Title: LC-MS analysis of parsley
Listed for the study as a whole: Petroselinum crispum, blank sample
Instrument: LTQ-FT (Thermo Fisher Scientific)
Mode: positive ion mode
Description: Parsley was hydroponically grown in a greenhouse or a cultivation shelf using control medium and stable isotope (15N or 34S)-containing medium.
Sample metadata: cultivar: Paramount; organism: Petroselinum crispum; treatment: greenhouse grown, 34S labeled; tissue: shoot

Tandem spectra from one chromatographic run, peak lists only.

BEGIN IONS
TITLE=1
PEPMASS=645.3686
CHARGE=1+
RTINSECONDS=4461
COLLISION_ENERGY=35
295.2001 24
299.1227 10
303.1356 25
309.3737 20
322.3497 10
329.0959 16
345.4290 14
351.9562 15
355.4291 19
366.7072 12
369.0069 25
370.3998 14
371.3768 17
373.1682 18
426.4739 14
434.2288 15
446.2195 8
455.0607 38
459.1459 14
505.5853 14
512.1965 41
516.4326 15
517.2765 20
530.3714 19
552.3089 11
556.5538 31
558.0062 27
573.4569 21
593.6451 12
608.3481 15
609.3123 9
615.4803 18
623.9092 20
628.3173 100
629.3649 45
631.0263 22
END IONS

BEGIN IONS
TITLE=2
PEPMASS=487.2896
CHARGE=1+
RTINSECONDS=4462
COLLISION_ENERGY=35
151.9353 7
197.1988 6
203.2165 20
235.0184 5
255.2358 8
258.2577 13
266.7861 16
269.1039 22
272.3364 7
281.2326 7
283.3247 25
287.0676 11
299.2738 14
304.2937 9
307.2981 9
316.1263 7
326.7256 6
329.2243 7
355.1410 30
367.0009 11
375.4159 16
411.3278 30
412.3993 9
413.4986 50
423.2949 9
429.3842 7
431.3803 30
433.1493 9
437.1586 9
443.9765 8
445.1915 9
451.5285 16
455.5166 23
463.5151 8
469.3199 100
472.3629 12
END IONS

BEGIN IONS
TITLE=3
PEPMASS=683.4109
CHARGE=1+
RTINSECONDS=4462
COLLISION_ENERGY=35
193.1418 19
209.0255 61
221.2660 67
222.1192 33
234.9311 63
236.9914 61
251.2104 26
252.0561 25
253.0180 64
254.0871 52
265.1048 46
265.8410 53
279.1230 20
279.7423 16
296.8058 33
301.1439 17
303.1976 38
322.9131 63
324.0903 47
325.1721 42
341.8738 18
347.1815 29
352.4238 47
367.7134 51
370.2544 51
411.2030 31
411.9402 38
414.0042 18
414.8888 23
550.2113 17
551.2528 65
623.2750 17
646.2897 31
646.9868 48
647.8082 100
662.0469 38
END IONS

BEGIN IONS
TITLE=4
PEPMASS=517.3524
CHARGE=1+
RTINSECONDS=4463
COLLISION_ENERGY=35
160.9441 7
169.0053 3
184.1243 15
223.1002 9
259.2349 26
260.2533 32
270.9906 100
283.1480 3
295.1547 2
313.2000 3
323.1616 5
325.6550 5
341.2540 3
348.7836 3
352.1480 3
363.1392 4
370.2426 7
400.3506 3
413.1264 2
433.0995 23
437.2443 3
445.7794 3
446.8813 2
475.4047 3
490.2056 6
498.0594 6
500.3628 33
501.2191 7
END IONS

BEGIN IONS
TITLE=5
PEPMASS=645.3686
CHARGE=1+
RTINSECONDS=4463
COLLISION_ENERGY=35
206.8999 15
280.1939 8
309.1569 18
327.2213 11
332.8340 8
352.2001 8
370.3900 18
381.3109 17
383.2850 13
393.1122 23
456.4893 9
458.5588 9
460.2972 7
487.4955 8
499.7874 9
505.2242 20
516.3089 24
549.1689 19
556.5989 8
558.3798 7
562.4439 19
574.2744 8
575.5316 11
579.0727 9
585.4965 14
588.3682 42
593.3572 7
599.7233 18
602.3947 10
610.6518 24
614.3099 7
623.5228 17
628.4605 100
END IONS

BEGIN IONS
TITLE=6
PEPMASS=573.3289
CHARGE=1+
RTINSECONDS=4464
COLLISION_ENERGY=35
191.0458 100
197.0484 22
202.9746 21
205.0943 18
230.7651 20
234.9325 56
253.3038 20
257.1608 18
270.8818 20
277.2325 21
278.8626 65
303.2421 23
309.1778 49
337.3513 19
343.2570 28
373.1024 21
383.2657 40
387.1682 21
389.4658 31
411.3312 40
423.2734 20
439.6746 18
452.9938 22
454.9702 30
483.5573 49
487.9719 22
499.4177 44
515.0030 48
524.2473 20
527.1602 22
528.4977 22
530.9754 26
536.6797 24
554.1257 44
554.8317 63
555.4621 71
END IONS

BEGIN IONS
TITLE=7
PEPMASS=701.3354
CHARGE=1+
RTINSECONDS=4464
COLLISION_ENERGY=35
289.1583 69
327.1873 31
335.3020 28
355.1724 26
366.2189 83
369.1739 24
395.2231 31
407.0500 29
413.2702 28
421.1490 35
423.3914 34
448.1200 22
468.3934 40
471.0403 31
487.4831 42
499.5737 43
511.1832 38
538.3744 68
543.2305 38
552.7076 31
553.5626 22
554.4685 47
555.3658 90
558.4766 27
566.0513 38
569.4348 30
572.0289 51
577.2016 23
591.5609 33
608.2047 29
611.5062 25
655.5787 60
664.7225 52
676.5032 34
682.8331 100
683.6380 59
END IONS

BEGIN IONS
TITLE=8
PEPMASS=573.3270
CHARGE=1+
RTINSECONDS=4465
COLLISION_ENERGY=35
191.0839 90
221.0459 18
233.2628 20
235.1951 15
253.0056 9
254.9494 9
262.9492 32
265.1259 12
277.0526 22
281.2670 12
292.8908 9
320.9052 10
322.9819 12
353.1504 11
355.1352 12
357.2755 21
361.9582 10
376.2865 9
377.3927 11
383.7466 18
391.2935 9
399.4590 11
405.3202 10
427.3766 17
441.2852 26
443.2313 10
453.2413 11
486.2350 11
499.0745 18
507.9677 11
513.4856 28
527.2563 10
529.0776 11
535.9515 29
555.2149 100
555.9815 10
END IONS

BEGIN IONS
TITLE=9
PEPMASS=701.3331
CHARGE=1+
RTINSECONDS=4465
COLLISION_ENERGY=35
270.0532 22
283.2444 35
331.1780 36
340.8074 17
342.1652 14
344.3738 8
349.3243 14
371.4387 9
390.4694 11
393.3489 10
410.2650 12
411.3525 24
443.4621 8
455.2222 25
484.0310 14
493.2125 13
511.3987 19
537.3272 9
554.8996 89
555.6457 65
559.7208 8
566.3160 8
572.4477 9
602.9290 12
607.3915 9
613.7776 11
614.7272 13
620.3274 8
625.3980 20
628.9025 16
664.9837 21
668.1962 10
670.3571 10
673.9858 14
682.3549 100
683.3295 67
END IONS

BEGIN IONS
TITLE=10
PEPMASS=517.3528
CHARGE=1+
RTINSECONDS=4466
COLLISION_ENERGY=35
161.9142 6
183.9771 11
209.1659 2
210.9456 5
215.2257 5
236.0350 2
242.1222 2
259.2721 33
260.2513 19
265.7629 2
271.1036 100
298.9845 3
324.2476 3
325.3846 6
335.3733 6
358.3966 3
367.2692 2
375.1035 3
382.4352 2
383.0902 3
402.2621 3
431.3206 2
433.2804 11
446.2213 2
451.1525 4
483.1440 3
487.0720 3
500.4251 24
501.3763 12
506.6623 2
END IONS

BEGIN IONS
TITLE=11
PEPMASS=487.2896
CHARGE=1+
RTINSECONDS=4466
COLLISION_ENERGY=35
205.0093 14
227.2631 5
267.0724 6
290.9723 9
297.2840 10
299.1729 8
318.9182 7
323.9040 7
325.1843 17
326.6669 12
329.1475 7
342.6860 5
366.0084 12
369.3576 7
375.2426 31
382.8093 9
387.2038 6
388.3734 13
389.2703 10
395.3615 16
398.8285 10
401.1136 5
412.7184 8
413.3796 29
421.7936 7
423.9967 8
431.1776 15
440.9767 13
442.1892 9
443.3662 10
451.5489 17
458.6749 8
469.2914 100
470.0604 19
478.0671 18
478.8067 5
END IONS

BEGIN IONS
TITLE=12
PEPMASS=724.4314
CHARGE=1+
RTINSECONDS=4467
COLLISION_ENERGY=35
207.0934 15
219.0408 63
235.0979 71
251.0677 67
263.0050 100
265.1547 13
279.1442 61
294.9779 52
306.9469 59
309.0045 8
323.0540 76
338.9447 19
350.7018 12
366.8076 64
368.7565 8
383.2395 14
394.8909 48
411.0764 40
453.3551 15
454.9212 43
456.7247 20
482.3913 8
499.8933 9
504.4058 12
541.0273 14
553.9547 10
617.0739 23
642.5114 16
657.6160 35
658.5861 14
683.4229 25
685.2704 16
688.3535 88
689.2303 81
705.8520 38
706.5886 28
END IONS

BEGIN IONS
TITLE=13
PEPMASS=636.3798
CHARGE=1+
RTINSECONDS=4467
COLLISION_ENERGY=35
190.8828 60
202.9614 8
207.0638 60
219.0643 89
235.0246 91
236.8292 9
251.1011 100
263.0144 54
264.9984 10
277.0620 9
279.0204 31
295.0779 21
307.0464 13
308.7800 7
321.1146 8
323.0132 90
338.6733 11
351.1983 14
365.1907 10
367.0431 57
394.8276 15
410.8953 31
413.1279 8
426.9688 7
434.3621 17
438.1936 7
473.3216 8
501.5371 7
503.7521 5
510.6119 8
529.3370 10
570.1491 8
595.3799 5
600.4489 83
601.0646 49
618.4868 25
END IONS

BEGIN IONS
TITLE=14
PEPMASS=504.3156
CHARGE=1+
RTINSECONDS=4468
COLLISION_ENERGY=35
173.1162 4
210.0733 9
233.8618 7
263.2155 7
265.9979 5
267.2145 8
269.1537 7
283.1015 13
287.2621 4
290.9478 5
295.1299 13
296.3015 13
297.2637 5
301.2076 100
309.1802 7
333.2527 6
335.2316 10
345.4101 7
357.2437 6
371.2697 8
387.3184 5
409.2072 5
411.2689 13
416.8934 11
427.9292 10
447.2217 20
461.7353 21
464.2005 11
469.0316 11
469.7462 6
471.3393 10
473.2500 24
478.3087 17
481.8363 6
487.3224 63
488.2025 63
END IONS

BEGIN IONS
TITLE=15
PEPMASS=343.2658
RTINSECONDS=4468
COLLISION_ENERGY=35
297.0934 2
307.0939 4
314.3217 3
325.2258 100
END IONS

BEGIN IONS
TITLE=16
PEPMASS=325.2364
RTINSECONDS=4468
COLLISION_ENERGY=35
120.9743 3
135.0636 6
149.0136 7
159.0043 3
187.1597 2
205.2028 4
213.1239 4
215.2186 34
217.1457 3
233.1998 100
235.1477 8
247.2973 4
251.1615 8
267.0035 6
268.1978 68
269.2419 95
279.2662 3
283.1346 2
289.0643 3
297.0597 4
307.2318 41
END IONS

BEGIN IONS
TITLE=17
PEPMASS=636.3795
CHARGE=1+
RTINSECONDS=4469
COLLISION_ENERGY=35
191.0055 73
206.9751 53
219.0528 43
234.9713 100
237.0225 6
251.0513 96
263.0586 64
276.2574 4
277.1713 7
278.9740 43
280.9214 5
295.0367 26
306.8045 19
322.9972 94
324.7905 5
338.8149 30
341.3043 3
350.9103 20
365.1007 9
366.9539 63
382.3604 4
393.0291 10
394.8066 30
409.1758 4
410.9325 37
412.7278 28
426.1326 5
456.9457 9
501.0294 6
510.4603 4
529.0714 8
558.2563 6
559.0840 6
600.7410 100
601.6093 4
618.3162 16
END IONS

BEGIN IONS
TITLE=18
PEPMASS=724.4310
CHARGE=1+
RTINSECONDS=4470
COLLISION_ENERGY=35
207.0333 18
219.0336 27
235.0115 100
237.1153 11
250.9949 68
263.1788 43
279.2797 18
294.9943 9
306.9783 13
323.1001 32
353.2373 7
358.8748 11
367.1111 41
383.0901 14
402.3669 13
411.1320 17
420.1985 13
436.8452 12
443.0250 10
457.3113 7
469.4755 12
498.9059 36
514.5751 7
519.3427 11
544.3834 8
551.3053 16
562.7107 7
572.9597 7
579.4816 15
594.2288 11
614.6110 9
626.2503 7
647.0480 13
678.3672 16
688.8760 33
695.9590 10
END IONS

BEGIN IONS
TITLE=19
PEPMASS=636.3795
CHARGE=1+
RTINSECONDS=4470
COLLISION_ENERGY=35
190.9580 62
191.9132 12
207.1157 17
208.0937 22
219.0345 37
220.0239 14
234.8949 65
235.9977 29
237.2391 12
251.0234 89
252.0854 48
263.0083 29
264.0090 40
278.9104 36
280.0935 21
294.9457 22
301.2691 15
307.0483 12
307.9273 11
322.9803 76
324.0333 23
339.1343 11
339.9655 17
352.2673 12
366.8766 48
368.0626 41
394.0993 9
395.9218 17
410.9105 25
412.2219 29
413.3242 12
457.6837 10
577.5019 10
600.5573 15
601.7882 100
619.2251 16
END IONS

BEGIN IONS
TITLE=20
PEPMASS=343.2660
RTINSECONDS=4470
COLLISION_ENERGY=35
297.1376 2
307.2306 4
314.3637 3
325.2022 100
END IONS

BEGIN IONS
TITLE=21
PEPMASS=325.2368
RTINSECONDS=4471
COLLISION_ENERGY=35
109.1016 2
121.0357 3
131.0764 2
135.1450 3
137.0723 3
145.0730 2
147.0569 2
149.1161 6
163.0498 2
173.1806 4
205.1841 3
212.0650 4
213.1345 3
215.1162 35
233.1178 83
235.1985 5
247.1062 3
251.1385 8
267.3299 5
268.1754 48
269.1721 100
282.9479 4
297.1932 3
307.1638 31
END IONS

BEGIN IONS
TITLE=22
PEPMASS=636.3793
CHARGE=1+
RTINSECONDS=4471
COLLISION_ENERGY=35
190.9987 27
192.0235 17
207.0072 12
208.0902 7
219.1022 24
220.0124 26
234.9904 42
236.0108 28
251.0097 51
252.1599 42
263.0216 23
264.0607 33
278.8667 21
279.9731 15
295.0527 11
296.0587 7
301.2003 16
306.9131 5
308.0882 13
322.8417 59
324.0326 42
324.9742 7
339.9374 9
351.4324 9
352.1959 7
365.1107 9
367.0903 36
368.1486 30
395.6693 13
410.9326 19
412.1914 15
413.9995 10
505.0949 6
530.1009 7
600.6069 13
601.8186 100
END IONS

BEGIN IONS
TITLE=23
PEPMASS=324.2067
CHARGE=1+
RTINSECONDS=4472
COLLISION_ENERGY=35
212.1403 4
268.1354 100
END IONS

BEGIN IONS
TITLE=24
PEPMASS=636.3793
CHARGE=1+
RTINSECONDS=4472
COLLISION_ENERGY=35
191.0653 26
192.0532 14
193.0696 15
207.9156 25
209.1233 28
220.2108 16
235.0126 66
236.0612 27
237.1126 15
251.0191 22
252.2044 30
253.1538 49
265.0524 60
280.9757 13
295.8009 15
308.3500 14
309.1164 16
322.8812 31
324.1690 29
325.0540 14
340.1656 13
351.8992 12
353.2060 20
366.9407 23
368.0517 15
368.9630 29
396.3753 29
411.0709 35
412.8665 14
414.8418 24
482.9294 20
531.4552 17
601.9036 37
602.9788 100
619.9485 22
620.5608 18
END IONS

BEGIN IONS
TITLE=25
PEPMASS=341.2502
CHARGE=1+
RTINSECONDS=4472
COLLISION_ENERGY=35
121.0053 3
134.9561 4
149.0424 3
160.9685 3
247.3029 5
305.2897 3
323.2689 100
END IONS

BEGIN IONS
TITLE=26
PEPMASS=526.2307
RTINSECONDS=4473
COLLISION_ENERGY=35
165.2101 16
182.9197 16
195.1342 34
210.2039 10
210.8924 8
227.1545 18
254.3011 24
283.1042 15
293.1904 10
294.0546 10
305.2195 17
314.6891 11
337.2747 14
338.1260 11
340.1603 14
341.6823 20
348.2041 19
350.2246 24
351.6714 22
373.3975 28
375.9990 10
378.4013 27
391.3818 18
409.8380 13
434.4418 20
448.4731 27
462.6769 31
465.5324 20
466.1609 18
480.4615 33
481.3541 9
490.9063 12
494.3215 10
507.8771 57
508.8077 100
509.6005 16
END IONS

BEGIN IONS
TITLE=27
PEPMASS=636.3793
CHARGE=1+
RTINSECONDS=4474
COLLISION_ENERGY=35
190.9786 31
208.0838 15
209.0461 23
219.9300 9
221.0224 31
234.9885 26
236.0471 17
236.9928 20
251.0072 30
252.1178 13
253.1562 55
263.2478 13
264.1681 25
264.9792 39
278.8994 27
279.8741 9
295.9797 14
297.1029 9
308.7861 11
322.9200 48
324.0335 27
324.9742 38
340.7529 12
352.2745 14
352.9352 19
367.0646 36
368.0182 14
369.0532 31
394.6599 9
396.0547 14
531.2457 10
560.3036 10
560.9267 11
601.8217 16
602.9374 100
620.2477 18
END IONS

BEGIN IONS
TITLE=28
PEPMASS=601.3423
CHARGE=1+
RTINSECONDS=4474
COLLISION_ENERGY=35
207.2603 16
254.9772 51
305.2710 18
320.3181 13
323.2494 23
329.3774 19
334.0731 19
343.2342 36
369.7116 13
377.3993 21
387.0864 15
403.2065 22
413.0211 43
414.4019 14
415.3953 14
420.3574 16
425.1931 36
437.1997 15
442.4567 16
471.3553 32
499.4424 14
501.3560 69
508.5399 68
509.5411 71
510.4192 13
519.8740 16
525.0405 25
528.7540 18
539.1147 15
541.4397 32
544.1909 13
565.7433 72
574.3045 22
579.1875 29
582.4527 89
583.4697 100
END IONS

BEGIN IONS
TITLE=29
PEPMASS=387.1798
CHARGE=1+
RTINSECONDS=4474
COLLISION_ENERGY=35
118.9701 16
126.8672 26
135.0667 7
144.9352 8
173.1244 3
174.1790 3
181.0444 4
201.0865 4
203.0591 6
205.1361 3
214.7749 3
220.9735 9
231.0451 7
233.0384 31
245.2301 7
257.1875 7
259.0529 4
259.7386 5
263.0935 32
265.0891 17
270.9960 13
277.3088 5
281.0944 100
289.3470 7
315.7504 9
324.3704 6
326.7671 21
340.2635 27
341.3360 24
343.7013 4
354.0642 4
355.3542 21
368.3229 9
369.3579 50
370.3115 18
371.2052 4
END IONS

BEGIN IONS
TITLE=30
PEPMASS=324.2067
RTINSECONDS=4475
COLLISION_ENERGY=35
212.0157 4
268.1277 100
END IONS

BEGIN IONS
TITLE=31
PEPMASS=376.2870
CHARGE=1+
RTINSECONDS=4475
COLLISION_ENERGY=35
110.9029 16
122.9561 7
127.0284 9
128.9398 11
133.1058 5
146.1534 7
152.9293 13
199.1050 11
203.0911 7
209.2634 8
211.1692 6
215.2104 6
232.0520 12
255.0102 11
269.1502 8
280.2170 12
288.0462 5
292.1506 15
292.9822 14
299.3091 24
303.2983 13
304.9444 7
307.3138 9
309.1917 6
312.7249 10
318.9351 12
328.1624 55
332.2495 26
333.2964 6
335.2950 4
341.2688 32
345.1564 13
358.2628 100
359.0586 51
369.2638 19
END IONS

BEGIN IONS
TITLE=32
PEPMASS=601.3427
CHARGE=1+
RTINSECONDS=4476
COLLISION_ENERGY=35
220.7633 10
245.1898 11
251.1864 11
275.2073 8
283.1990 18
295.8053 8
323.1118 8
324.2053 13
325.2874 9
343.3077 15
345.7504 13
351.0847 15
371.7397 12
377.0389 12
385.3092 9
387.1733 13
397.2433 9
399.3055 10
405.3326 7
423.3358 11
442.4424 24
444.3986 16
448.4900 11
467.3633 8
480.9229 9
487.3643 8
492.3846 11
508.3366 37
509.5463 72
513.4872 17
522.8752 11
547.1450 8
566.3327 11
570.4561 10
571.4789 11
583.3116 100
END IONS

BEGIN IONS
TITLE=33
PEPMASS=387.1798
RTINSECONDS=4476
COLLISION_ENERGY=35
119.0745 36
126.9261 27
137.1109 6
171.0915 4
175.0340 3
185.0777 7
197.1972 3
203.2608 8
226.1742 4
232.8547 20
235.1761 5
241.0792 4
244.8474 14
257.1800 6
262.9946 90
265.1863 38
273.0458 4
275.2205 4
281.0709 100
297.2488 3
298.2614 4
311.3299 3
319.1682 7
327.3048 7
337.3254 3
345.9800 3
346.9476 13
349.2758 6
351.0456 20
355.2662 35
359.0773 8
368.3905 39
369.4190 90
371.3377 6
372.2545 4
379.0516 3
END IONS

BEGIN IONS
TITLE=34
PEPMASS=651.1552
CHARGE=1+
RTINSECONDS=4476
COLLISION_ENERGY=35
231.0604 2
271.0796 100
272.1830 85
313.3379 3
404.1010 5
433.0914 5
434.0830 6
436.3260 2
448.7803 2
475.0506 3
476.1784 8
502.1304 3
519.3333 28
520.1807 97
565.6789 4
566.2963 4
633.5638 5
634.3886 3
END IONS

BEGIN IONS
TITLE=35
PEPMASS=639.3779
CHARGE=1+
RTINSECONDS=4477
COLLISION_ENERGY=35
191.1504 17
193.1069 11
209.0055 12
222.1115 14
237.2173 11
250.9229 18
252.1965 14
253.1645 25
254.0931 35
263.1608 18
265.0479 11
265.9774 11
281.1786 16
283.1329 20
295.7705 13
296.8339 19
309.1309 18
324.7847 28
326.0208 17
367.0195 21
368.2311 17
370.0420 26
395.4556 18
441.5341 19
451.7165 11
471.5452 16
475.4551 11
477.1342 11
495.5002 16
507.1653 11
545.3836 11
565.3115 10
603.3369 49
604.0545 100
607.3196 81
621.3607 39
END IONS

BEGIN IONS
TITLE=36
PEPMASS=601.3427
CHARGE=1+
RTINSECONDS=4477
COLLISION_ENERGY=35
186.9941 18
220.8992 24
240.9808 40
254.8922 36
295.1765 16
339.0351 29
352.8273 30
355.8600 18
406.0700 16
426.8658 26
435.4467 25
443.2651 25
449.1918 60
451.4224 20
468.2663 31
497.5630 27
508.2786 27
509.4459 33
510.0477 35
519.4610 21
522.4640 24
525.2026 21
530.3796 25
534.1061 24
538.9964 24
541.2499 21
544.3683 24
553.1212 21
556.2751 37
560.4819 16
565.5967 24
566.3348 21
572.0089 24
575.0422 26
584.2174 100
585.1495 78
END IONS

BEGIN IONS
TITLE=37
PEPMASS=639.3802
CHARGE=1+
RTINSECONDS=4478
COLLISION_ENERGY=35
191.0044 19
193.0723 22
208.8969 10
221.0823 11
235.0067 23
237.1643 14
251.1122 11
253.0796 28
254.1109 29
264.0635 14
264.9337 28
266.0855 11
279.8512 19
310.0700 10
322.8735 20
323.9682 45
324.9922 24
339.2495 13
340.3232 10
341.9915 17
368.9929 23
369.9351 17
377.2833 13
384.2189 10
410.3211 13
411.2686 12
412.0604 11
453.3906 13
463.1274 10
495.3653 17
551.4113 11
563.5599 12
579.3331 12
603.8342 100
607.3786 75
621.2302 40
END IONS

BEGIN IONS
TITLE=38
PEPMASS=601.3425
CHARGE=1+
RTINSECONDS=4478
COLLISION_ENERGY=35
175.1001 6
192.8002 5
265.7335 14
273.1650 9
281.2311 14
292.3312 28
294.8483 11
304.9894 9
312.9938 14
335.0723 14
369.0816 6
382.2250 13
388.3537 8
397.3750 17
406.3782 17
419.0450 9
426.3411 9
443.3807 20
448.3317 5
475.0804 12
510.3954 9
524.9301 11
526.1831 9
532.8364 8
555.9229 6
563.2903 8
565.9774 32
567.1484 6
573.7774 6
579.2236 27
584.1876 100
585.5454 22
587.7676 4
END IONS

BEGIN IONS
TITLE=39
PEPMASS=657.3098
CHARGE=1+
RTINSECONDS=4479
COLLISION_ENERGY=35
249.3089 6
251.0491 13
307.2868 19
343.2646 18
346.7950 9
348.2339 19
367.8654 11
379.4189 5
401.3498 11
409.3011 19
425.2650 10
427.2917 8
439.3984 13
443.4306 10
449.2544 55
475.1187 16
481.1960 12
492.2693 12
498.6791 6
504.6558 29
507.4811 8
513.0743 7
521.3224 10
532.5501 10
559.1712 6
563.6000 8
566.9686 23
569.5170 17
599.2879 13
601.2578 12
607.3826 6
610.3106 14
611.1854 18
621.3693 10
625.3396 6
639.5168 100
END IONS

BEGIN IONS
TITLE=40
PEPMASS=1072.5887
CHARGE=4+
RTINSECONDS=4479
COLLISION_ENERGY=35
409.2379 15
508.4674 16
580.4730 11
615.5225 8
842.9353 11
844.1725 11
851.9987 13
908.4073 44
909.3143 78
957.2902 15
1025.2780 19
1169.7869 9
1211.5286 11
1215.7246 8
1225.9634 9
1226.9709 13
1234.7383 65
1235.6230 98
1236.9204 9
1259.2638 20
1260.1639 42
1261.2994 12
1292.5587 100
1293.2079 14
1300.4062 8
1301.3258 30
1302.2134 9
1321.9993 17
1330.0522 14
1365.4382 9
1423.8566 11
1449.2596 8
1538.3342 11
1580.5985 12
1660.3805 12
1891.6429 9
END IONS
